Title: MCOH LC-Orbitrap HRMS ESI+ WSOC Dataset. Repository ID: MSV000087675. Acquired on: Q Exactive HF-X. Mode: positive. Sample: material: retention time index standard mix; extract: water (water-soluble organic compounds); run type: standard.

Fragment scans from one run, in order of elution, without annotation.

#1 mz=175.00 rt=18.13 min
m/e:
51.023 53.003 53.039 55.055 57.070 62.929 63.023 64.927 65.039 67.054 69.070 72.044 79.059 81.077 83.093 91.059 93.074 95.053 95.090 100.115 105.035 105.046 105.071 107.087 109.101 121.028 121.040 121.101 133.028 135.044 135.117 138.993 140.991 149.023 149.132 163.039
norm. int.:
28 15 29 51 18 49 42 25 77 22 38 16 36 30 58 41 44 33 43 25 14 24 18 47 42 50 29 46 25 39 41 68 33 100 23 64

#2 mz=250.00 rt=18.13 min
m/e:
53.039 55.055 57.070 59.061 65.039 67.054 69.070 71.086 79.059 81.077 83.093 85.108 88.082 89.066 91.059 93.074 95.053 95.090 97.068 97.104 100.079 105.071 107.087 109.101 111.080 114.091 115.054 121.101 123.117 135.117 149.023 149.132 163.112 191.179 242.248 243.251
norm. int.:
18 54 56 15 28 32 54 32 29 42 56 16 24 17 42 23 16 40 19 41 16 15 23 30 15 21 16 26 15 27 56 18 17 100 92 15

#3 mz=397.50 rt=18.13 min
m/e:
55.055 57.070 59.061 67.054 69.070 71.086 79.059 81.077 85.108 89.066 91.059 95.090 96.085 105.071 107.050 109.101 114.091 115.054 128.953 133.086 149.023 149.060 151.096 171.120 171.138 177.112 179.994 195.123 239.149 283.175 284.178 302.305 322.249 329.245 340.259 347.119
norm. int.:
18 43 100 13 29 22 21 13 14 90 15 10 24 7 18 9 50 9 12 85 15 9 11 9 34 34 11 29 45 66 8 8 18 21 14 10

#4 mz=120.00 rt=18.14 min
m/e:
50.015 51.023 53.003 53.039 55.018 55.055 56.050 58.029 58.065 59.049 59.073 60.045 62.929 62.982 65.039 67.054 69.034 69.070 70.065 71.049 78.999 79.059 81.077 91.059 93.038 93.074 95.053 95.065 95.090 96.049 98.987 100.079 105.046 105.071 107.050 118.086
norm. int.:
10 9 13 13 7 32 9 27 41 100 30 21 12 9 39 25 11 22 7 7 17 24 15 32 6 12 14 6 6 6 22 56 11 10 7 23

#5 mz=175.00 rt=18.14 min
m/e:
51.023 53.002 53.039 55.055 57.070 62.929 63.023 65.039 67.054 69.070 77.041 79.059 81.077 83.093 91.059 93.074 95.053 95.090 100.115 105.046 105.071 107.087 109.101 115.054 121.028 121.039 121.101 123.117 133.028 135.044 135.117 138.993 140.991 149.023 149.132 163.039
norm. int.:
26 12 28 46 19 25 30 71 27 68 19 42 35 56 53 72 33 75 14 26 19 83 82 12 36 23 99 14 16 24 100 31 13 67 50 43

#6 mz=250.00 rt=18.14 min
m/e:
53.039 55.054 57.070 59.061 65.039 67.054 69.070 71.086 77.041 79.059 81.077 83.093 85.108 88.082 89.066 91.059 93.074 95.053 95.090 97.104 105.046 105.071 107.087 109.101 114.091 115.054 121.101 123.117 128.062 135.117 137.132 149.023 149.132 191.179 192.183 242.248
norm. int.:
8 25 17 5 12 14 17 10 5 15 17 17 5 7 5 22 10 8 20 11 6 8 10 12 6 8 10 6 6 11 6 21 7 100 15 24

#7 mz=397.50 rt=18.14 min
m/e:
55.055 57.070 59.061 67.054 69.070 71.086 79.059 81.077 85.108 89.066 91.059 95.090 96.085 107.050 109.101 114.091 115.054 128.953 133.086 149.023 149.060 151.096 171.120 171.138 177.112 179.993 195.123 239.149 283.175 284.179 302.305 322.249 329.245 330.248 340.259 347.120
norm. int.:
18 41 100 12 28 23 20 11 14 90 14 10 22 18 7 48 9 9 87 15 8 11 9 31 35 13 29 47 67 9 9 19 49 11 15 10

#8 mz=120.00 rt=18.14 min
m/e:
50.015 51.023 53.003 53.039 55.018 55.055 56.050 58.029 58.065 59.049 59.073 60.045 62.929 62.982 64.927 65.039 67.054 69.034 69.070 70.065 78.999 79.059 81.077 91.059 93.074 95.053 95.065 95.090 96.049 98.987 100.079 105.046 105.071 107.087 114.091 118.086
norm. int.:
14 13 13 18 6 43 9 30 49 100 32 23 16 10 8 44 32 13 26 7 19 31 20 42 17 19 7 8 6 22 60 15 12 9 8 23

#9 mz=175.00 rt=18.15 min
m/e:
51.023 53.003 53.039 55.055 57.070 62.929 63.023 65.039 67.054 69.070 77.041 79.059 81.077 83.093 91.059 93.074 95.053 95.090 97.104 100.115 105.046 105.071 107.087 109.101 121.028 121.040 121.101 123.117 135.044 135.117 136.120 138.993 140.991 149.023 149.132 163.039
norm. int.:
19 9 23 34 13 17 18 52 22 61 18 37 30 44 46 68 28 77 9 9 19 17 79 80 22 12 100 13 15 97 10 21 10 38 53 25

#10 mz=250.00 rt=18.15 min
m/e:
53.039 55.055 57.070 65.039 67.054 69.070 71.086 77.041 79.059 81.077 83.093 88.082 89.066 91.059 93.074 95.053 95.090 97.104 105.046 105.071 107.087 109.101 114.091 115.054 119.086 121.101 123.117 128.062 135.117 137.132 149.023 149.132 191.179 192.183 215.179 242.248
norm. int.:
5 15 9 7 10 9 5 4 12 12 8 3 3 16 8 5 13 5 4 6 7 9 3 5 3 7 4 3 8 4 11 5 100 15 3 10

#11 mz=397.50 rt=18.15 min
m/e:
55.055 57.070 59.061 67.054 69.070 71.086 79.059 81.077 85.108 89.066 91.059 95.090 96.085 107.050 114.091 115.054 128.953 133.086 149.023 149.060 151.096 171.120 171.138 177.112 179.994 191.179 195.123 239.149 283.175 284.178 302.305 322.249 329.245 330.248 340.259 347.119
norm. int.:
18 40 88 12 29 23 20 13 15 91 15 11 24 19 49 9 11 85 17 9 12 11 26 36 12 10 32 49 70 10 10 22 100 22 17 12

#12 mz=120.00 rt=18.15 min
m/e:
50.015 51.023 53.003 53.039 55.018 55.055 56.050 58.029 58.065 59.049 59.073 60.045 62.929 62.982 65.039 67.054 69.034 69.070 71.049 78.999 79.059 81.077 91.059 93.074 95.053 95.065 95.090 96.049 98.988 100.079 105.046 105.071 107.050 107.087 114.091 118.086
norm. int.:
15 13 15 17 8 44 8 30 43 100 30 23 9 8 48 33 14 25 8 18 33 22 50 23 22 7 11 6 24 64 14 16 6 12 7 22
